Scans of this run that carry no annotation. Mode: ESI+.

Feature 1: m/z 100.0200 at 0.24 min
Peak m/z	I(rel)
56.965	194
58.954	408
58.998	941
59.999	47
74.975	27
77.008	783
78.009	37
82.014	1000
83.014	42
84.044	43
84.081	51
95.019	149

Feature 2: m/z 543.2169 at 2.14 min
Peak m/z	I(rel)
55.929	54
70.065	154
72.081	90
78.965	68
98.061	64
139.923	77
150.142	79
335.772	70
424.163	71
499.191	134
543.217	1000

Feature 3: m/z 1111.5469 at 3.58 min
Peak m/z	I(rel)
126.022	353
159.117	65
199.148	77
208.064	151
209.132	147
213.163	60
227.143	129
227.179	59
319.242	200
337.252	447
462.267	1000
463.270	124
480.278	271
498.286	75

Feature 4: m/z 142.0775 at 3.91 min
Peak m/z	I(rel)
103.054	17
115.054	54
128.062	334
142.078	1000

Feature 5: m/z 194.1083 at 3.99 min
Peak m/z	I(rel)
58.065	38
126.022	20
135.044	118
165.070	72
167.085	21
178.078	112
179.085	782
180.091	75
194.108	1000

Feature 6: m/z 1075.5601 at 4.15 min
Peak m/z	I(rel)
59.042	62
89.109	76
551.463	81
560.264	1000
561.270	122
724.281	110

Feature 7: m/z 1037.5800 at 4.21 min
Peak m/z	I(rel)
148.004	1000
239.039	50
254.790	43
395.255	247
413.265	235
464.269	57
465.280	59
484.248	76
502.254	60
520.268	177
538.280	321
539.279	85
650.888	46
987.183	49

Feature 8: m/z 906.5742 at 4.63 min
Peak m/z	I(rel)
126.022	236
135.117	49
147.116	37
161.132	58
201.164	39
208.064	77
211.148	38
215.179	83
229.159	46
321.257	74
339.268	156
464.282	1000
465.285	122
482.293	72

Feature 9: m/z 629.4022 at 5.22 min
Peak m/z	I(rel)
85.028	102
95.086	48
121.101	57
161.096	45
205.125	51
247.901	54
379.296	54
425.305	89
542.172	49
629.401	1000

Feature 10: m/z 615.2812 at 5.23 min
Peak m/z	I(rel)
109.101	32
149.096	155
243.112	160
255.112	52
271.143	55
285.123	375
299.138	1000
300.143	108
301.153	48
317.149	286
411.325	34

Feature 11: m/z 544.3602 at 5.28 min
Peak m/z	I(rel)
70.065	57
72.919	61
99.080	83
106.982	65
197.181	90
413.270	103
459.274	84
503.269	160
544.361	1000

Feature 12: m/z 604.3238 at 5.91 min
Peak m/z	I(rel)
70.037	25
73.017	27
214.047	1000
413.268	184
604.322	242

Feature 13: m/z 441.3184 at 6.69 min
Peak m/z	I(rel)
81.070	7
115.036	296
349.270	39
441.318	1000

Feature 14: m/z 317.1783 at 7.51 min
Peak m/z	I(rel)
50.281	22
56.965	24
87.658	27
114.377	26
313.403	25
317.178	1000

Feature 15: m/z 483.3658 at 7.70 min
Peak m/z	I(rel)
96.905	26
109.856	25
115.037	340
474.909	39
483.366	1000

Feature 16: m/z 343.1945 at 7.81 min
Peak m/z	I(rel)
56.965	105
57.034	30
75.044	25
141.972	27
343.193	1000

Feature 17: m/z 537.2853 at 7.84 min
Peak m/z	I(rel)
148.004	55
225.056	39
226.102	34
266.804	35
281.125	35
281.295	179
282.279	778
299.306	148
397.125	36
422.245	43
437.269	150
485.505	42
509.292	281
537.286	1000

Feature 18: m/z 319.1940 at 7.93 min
Peak m/z	I(rel)
56.965	49
156.953	28
313.804	32
319.194	1000

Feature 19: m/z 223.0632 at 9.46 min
Peak m/z	I(rel)
50.197	523
56.401	581
61.529	684
62.252	629
72.470	592
79.598	704
80.269	668
84.398	673
90.284	727
91.058	709
113.877	715
135.809	871
138.259	702
155.975	1000

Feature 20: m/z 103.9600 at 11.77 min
Peak m/z	I(rel)
60.081	66
62.929	1000

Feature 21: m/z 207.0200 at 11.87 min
Peak m/z	I(rel)
115.964	1000
116.972	50
133.975	294
156.991	44
165.991	66
184.001	102

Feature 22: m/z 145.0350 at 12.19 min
Peak m/z	I(rel)
62.929	56
78.997	20
84.960	166
97.008	78
102.970	34
103.955	31
104.009	31
121.966	345
122.019	1000
145.035	24

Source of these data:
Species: Mus musculus
MS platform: Q Exactive
Preparation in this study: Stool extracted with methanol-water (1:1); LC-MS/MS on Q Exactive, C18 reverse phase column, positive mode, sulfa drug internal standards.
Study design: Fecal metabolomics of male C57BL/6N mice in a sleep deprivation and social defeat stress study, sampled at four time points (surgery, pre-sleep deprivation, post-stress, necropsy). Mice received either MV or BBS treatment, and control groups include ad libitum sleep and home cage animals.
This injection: treatment: MV; sleep: sleep deprivation; strain: C57BL/6N; latitude and longitude as deposited: 42.06 N, 87.67 W; material: stool; time: necropsy; extract: methanol-water (1:1); method: C18 reverse phase, positive mode, Q Exactive
Project: ONR Primary - Stool
